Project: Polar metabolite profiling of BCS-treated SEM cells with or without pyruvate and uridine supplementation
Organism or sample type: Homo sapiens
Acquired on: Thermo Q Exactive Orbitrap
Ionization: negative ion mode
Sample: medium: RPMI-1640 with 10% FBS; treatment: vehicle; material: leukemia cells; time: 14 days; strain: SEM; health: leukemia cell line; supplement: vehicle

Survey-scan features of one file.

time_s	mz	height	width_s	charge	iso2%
112	426.994	9.4e5	7	-	-
112	305.019	7.9e5	8	-	-
112	420.033	6.2e5	7	-	-
112	337.012	4.1e5	8	-	-
112	289.024	4.0e5	6	-	-
113	792.544	9.6e5	16	1	-
113	151.981	9.3e5	9	-	-
113	318.998	6.8e5	8	-	-
113	422.767	6.3e5	9	-	-
113	239.129	6.1e5	6	-	-
113	363.977	5.7e5	8	-	-
113	123.999	5.7e5	9	-	-
113	210.041	4.8e5	12	-	-
113	108.003	4.8e5	10	-	-
113	844.577	4.3e5	10	-	-
113	150.014	4.1e5	9	-	-
113	122.991	4.0e5	9	-	-
113	288.015	3.7e5	9	-	-
113	227.016	3.5e5	6	-	-
113	506.977	2.9e5	8	-	-
114	848.608	1.0e6	33	1	-
114	798.253	8.6e5	7	1	-
114	212.002	7.7e5	10	-	-
114	185.969	7.3e5	12	-	-
114	213.186	5.8e5	10	-	-
114	379.198	5.6e5	9	-	-
114	239.059	5.5e5	7	-	-
114	229.017	5.4e5	7	-	-
114	269.212	4.6e5	6	-	-
114	277.181	4.5e5	7	-	-
114	485.991	3.8e5	6	-	-
114	271.228	2.6e5	7	-	-
114	341.061	2.2e5	8	-	-
114	236.484	2.2e5	7	-	-
114	395.165	2.2e5	6	-	-
114	227.997	2.0e5	6	-	-
114	257.175	2.0e5	6	-	-
115	423.242	3.5e5	8	-	-
115	456.972	1.3e6	8	1	45
115	846.593	1.2e6	22	1	-
115	393.022	8.4e5	8	1	13
115	744.557	7.7e5	37	-	-
115	251.483	6.7e5	9	-	-
115	233.155	5.8e5	16	-	-
115	332.974	3.9e5	11	-	-
115	205.160	3.5e5	18	-	-
115	354.102	3.1e5	8	-	-
115	248.080	2.0e5	5	-	-
115	386.074	1.8e5	5	-	-
115	743.545	1.7e5	18	-	-
115	552.959	1.1e5	8	-	-
115	299.260	9.0e4	4	-	-
117	528.272	4.0e5	7	-	-
117	503.972	3.2e5	9	-	-
117	267.160	1.6e5	7	-	-
117	307.155	1.2e5	8	-	-
117	349.977	9.3e5	10	-	-
117	269.139	5.3e5	7	1	-
117	193.008	4.4e5	13	-	-
117	639.901	3.9e5	11	-	-
117	252.481	3.4e5	2	-	-
117	241.181	2.4e5	4	-	-
117	768.557	1.9e5	22	-	-
117	81.046	1.8e5	10	-	-
117	806.594	1.8e5	10	-	-
117	872.605	1.8e5	10	-	-
117	438.991	1.7e5	3	-	-
117	227.165	1.6e5	8	-	-
117	795.561	1.6e5	9	-	-
117	170.995	1.5e5	6	-	-
117	356.118	1.4e5	6	-	-
117	402.021	1.2e5	6	-	-
117	856.612	1.2e5	6	-	-
117	221.154	1.1e5	6	-	-
117	243.160	9.7e4	5	-	-
118	240.033	1.2e5	7	-	-
118	763.566	1.2e6	15	1	12
118	185.155	7.5e5	10	-	-
118	350.985	6.6e5	9	-	-
118	551.957	3.7e5	10	-	-
118	249.149	3.2e5	9	-	-
118	216.124	2.7e5	7	-	-
118	529.275	1.8e5	4	-	-
118	345.099	1.6e5	6	-	-
118	515.990	1.5e5	9	-	-
118	579.938	7.5e4	6	-	-
120	258.007	6.6e5	7	-	-
120	860.616	4.1e5	12	1	-
120	211.134	2.4e5	10	-	-
120	616.473	1.9e5	14	-	-
120	834.589	1.2e5	7	-	-
120	464.315	1.1e5	7	-	-
120	73.029	1.1e5	21	-	-
120	235.134	1.0e5	3	-	-
120	640.905	9.4e4	9	-	-
120	197.155	8.3e4	9	-	-
120	896.606	7.7e4	15	-	-
120	409.018	6.9e4	4	-	-
120	230.986	6.2e4	10	-	-
121	253.144	2.7e5	7	1	-
121	499.099	2.5e5	9	1	-
121	270.171	1.3e5	7	-	-
121	500.277	1.1e5	9	1	-
121	477.080	8.7e4	11	-	-
121	226.181	5.4e5	9	1	-
121	332.984	4.6e5	7	-	-
121	376.973	3.3e5	9	1	-
121	575.995	2.9e5	9	1	-
121	213.149	2.3e5	13	-	-
121	209.155	1.8e5	9	-	-
121	227.038	9.9e4	6	-	-
121	334.981	9.8e4	7	-	-
121	873.676	9.1e4	21	-	-
121	435.252	7.7e4	10	-	-
121	288.994	7.0e4	7	-	-
121	483.170	6.5e4	6	-	-
122	480.309	2.6e5	9	1	-
122	485.084	1.2e5	9	1	-
122	386.934	7.9e4	7	-	-
123	354.962	7.1e5	9	1	41
123	498.289	7.1e5	9	1	-
123	262.064	3.1e5	7	1	43
123	482.756	1.4e5	15	-	-
123	437.267	1.2e5	9	-	-
123	306.994	1.1e5	7	-	-
123	240.160	1.1e5	8	-	-
123	163.113	1.0e5	21	-	-
123	478.293	1.0e5	9	-	-
123	591.944	9.2e4	6	-	-
123	138.002	9.0e4	12	-	-
123	179.995	8.5e4	9	-	-
123	113.061	7.5e4	16	-	-
123	183.139	7.5e4	13	-	-
123	970.726	7.3e4	18	-	-
123	769.561	6.9e4	6	-	-
123	229.181	6.8e4	6	-	-
123	227.092	6.4e4	18	-	-
123	873.609	6.1e4	12	-	-
124	584.357	5.2e5	9	1	5
124	239.140	8.7e4	17	-	-
124	411.159	7.7e4	7	-	-
124	212.012	1.3e6	7	1	28
124	257.981	8.9e5	3	-	-
124	270.207	8.3e5	7	1	-
124	166.040	3.8e5	7	-	-
124	149.009	3.7e5	7	-	-
124	199.134	2.2e5	12	-	-
124	241.144	1.8e5	17	-	-
124	301.011	1.5e5	8	-	-
124	449.048	1.4e5	10	1	-
124	155.108	1.4e5	18	-	-
124	153.092	1.3e5	15	-	-
124	95.980	1.2e5	21	-	-
124	752.561	9.1e4	24	-	-
124	242.052	7.8e4	7	-	-
124	197.118	7.0e4	15	-	-
124	746.564	6.7e4	18	-	-
124	171.060	6.3e4	6	-	-
124	426.937	6.2e4	3	-	-
124	333.986	6.2e4	7	-	-
125	582.342	1.5e5	9	1	-
125	256.155	8.2e4	7	-	-
125	247.054	6.1e4	7	-	-
126	201.113	4.8e5	10	-	-
126	279.044	4.5e5	7	1	-
126	221.082	3.2e5	6	-	-
126	177.092	3.1e5	10	-	-
126	482.254	3.0e5	15	-	-
126	318.967	2.2e5	9	-	-
126	323.034	1.5e5	7	-	-
126	303.947	1.5e5	6	-	-
126	149.097	1.1e5	10	-	-
126	249.170	1.1e5	10	-	-
126	169.123	1.0e5	27	-	-
126	282.020	8.7e4	6	-	-
126	279.000	8.7e4	7	-	-
126	255.113	8.6e4	6	-	-
126	287.223	8.1e4	10	-	-
126	446.897	7.5e4	8	-	-
126	316.040	7.4e4	10	-	-
126	133.087	6.7e4	12	-	-
127	344.027	4.3e5	7	1	-
127	256.192	2.7e5	7	-	-
127	556.327	2.5e5	9	1	-
127	471.069	2.2e5	6	1	-
127	362.957	1.6e5	7	1	-
127	229.959	1.5e5	12	-	-
127	215.165	1.4e5	13	-	-
127	125.097	9.8e4	10	-	-
127	409.236	6.6e4	12	-	-
127	272.186	6.4e4	7	-	-
128	263.022	8.3e4	9	-	-
128	483.260	8.0e4	16	-	-
129	214.018	3.2e5	7	-	-
129	378.022	2.8e5	7	-	-
129	170.985	1.8e5	7	-	-
129	168.984	1.3e5	7	-	-
129	211.098	1.1e5	13	-	-
129	272.050	9.4e4	10	-	-
129	167.108	8.0e4	19	-	-
